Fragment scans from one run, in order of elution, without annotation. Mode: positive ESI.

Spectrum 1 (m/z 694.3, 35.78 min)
peaks <- data.frame(mz = c(694.2, 623.1, 622.3, 596.0, 595.1, 578.0, 577.1, 493.8, 483.0, 482.1, 480.0, 468.4, 454.1, 435.0),
  intensity = c(1000, 20, 45, 319, 881, 88, 365, 25, 30, 343, 81, 24, 25, 18))

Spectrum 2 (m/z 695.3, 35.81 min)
peaks <- data.frame(mz = c(695.3, 677.0, 614.1, 597.0, 596.1, 594.8, 578.9, 578.1, 484.1, 483.2, 482.0, 480.0, 381.9, 379.4),
  intensity = c(1000, 28, 25, 95, 265, 147, 68, 378, 96, 101, 67, 154, 37, 27))

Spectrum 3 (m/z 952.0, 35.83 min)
peaks <- data.frame(mz = c(950.4, 934.2, 923.2, 915.1, 892.0, 888.3, 883.2, 878.5, 867.3, 781.2, 719.7, 654.5, 494.8, 315.2),
  intensity = c(1000, 110, 97, 45, 95, 101, 207, 123, 49, 40, 74, 60, 53, 35))

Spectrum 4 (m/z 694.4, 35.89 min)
peaks <- data.frame(mz = c(694.2, 623.1, 622.1, 596.1, 595.1, 594.5, 578.2, 577.0, 576.4, 549.1, 483.2, 482.0, 479.9, 381.4),
  intensity = c(1000, 46, 162, 319, 845, 130, 204, 299, 48, 37, 39, 251, 67, 63))

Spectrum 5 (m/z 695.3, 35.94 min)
peaks <- data.frame(mz = c(695.2, 623.2, 622.4, 597.3, 596.1, 595.1, 579.1, 578.1, 503.0, 484.1, 483.0, 481.4, 372.4, 359.4),
  intensity = c(826, 37, 32, 129, 1000, 107, 100, 137, 32, 55, 46, 38, 28, 24))

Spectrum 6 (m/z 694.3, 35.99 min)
peaks <- data.frame(mz = c(694.3, 622.2, 596.0, 595.0, 578.1, 577.0, 552.5, 518.6, 482.1, 480.1),
  intensity = c(862, 42, 261, 1000, 99, 348, 46, 24, 238, 78))

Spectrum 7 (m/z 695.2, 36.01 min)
peaks <- data.frame(mz = c(695.3, 597.0, 596.1, 595.1, 594.3, 579.1, 578.1, 576.9, 482.9, 481.9, 464.8, 340.8),
  intensity = c(940, 51, 1000, 557, 43, 176, 225, 52, 64, 104, 37, 52))

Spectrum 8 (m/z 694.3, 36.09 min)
peaks <- data.frame(mz = c(694.3, 676.1, 622.1, 596.1, 595.0, 578.1, 577.2, 555.1, 482.9, 482.0, 481.0, 480.1, 467.9, 237.8),
  intensity = c(1000, 21, 72, 209, 901, 93, 306, 20, 38, 214, 23, 46, 31, 19))

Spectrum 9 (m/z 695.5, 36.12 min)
peaks <- data.frame(mz = c(695.4, 677.4, 623.1, 597.0, 596.0, 595.4, 577.9, 527.0, 524.9, 482.9, 481.0, 479.9, 443.6, 309.2),
  intensity = c(1000, 71, 58, 109, 690, 116, 276, 54, 57, 124, 53, 74, 67, 49))

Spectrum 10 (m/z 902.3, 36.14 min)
peaks <- data.frame(mz = c(902.2, 874.1, 870.2, 858.4, 838.3, 795.7, 783.1, 763.0, 656.3, 616.6, 504.2, 494.9, 493.5, 453.2),
  intensity = c(1000, 20, 61, 46, 72, 32, 16, 35, 19, 14, 20, 21, 28, 17))

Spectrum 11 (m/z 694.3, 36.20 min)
peaks <- data.frame(mz = c(694.2, 676.2, 648.8, 622.2, 596.1, 595.1, 594.4, 578.1, 577.2, 562.0, 482.9, 482.0, 480.0, 344.6),
  intensity = c(752, 28, 36, 88, 250, 1000, 35, 99, 223, 28, 58, 228, 47, 32))

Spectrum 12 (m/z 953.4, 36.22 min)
peaks <- data.frame(mz = c(953.4, 909.1, 906.9, 898.4, 882.9, 847.5, 839.8, 817.8, 763.0, 657.4, 641.0, 640.1, 624.2, 597.5),
  intensity = c(1000, 18, 27, 11, 12, 25, 62, 29, 17, 13, 18, 20, 29, 16))

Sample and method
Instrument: LCQ Classic
Preparation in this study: Cyanobacterial extracts fractionated into nine fractions by polarity; LC-MS/MS on an LCQ Classic.
Run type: standard
Material: barbamide
Dataset: Molecular networking as a dereplication strategy-Figure 3
Accession: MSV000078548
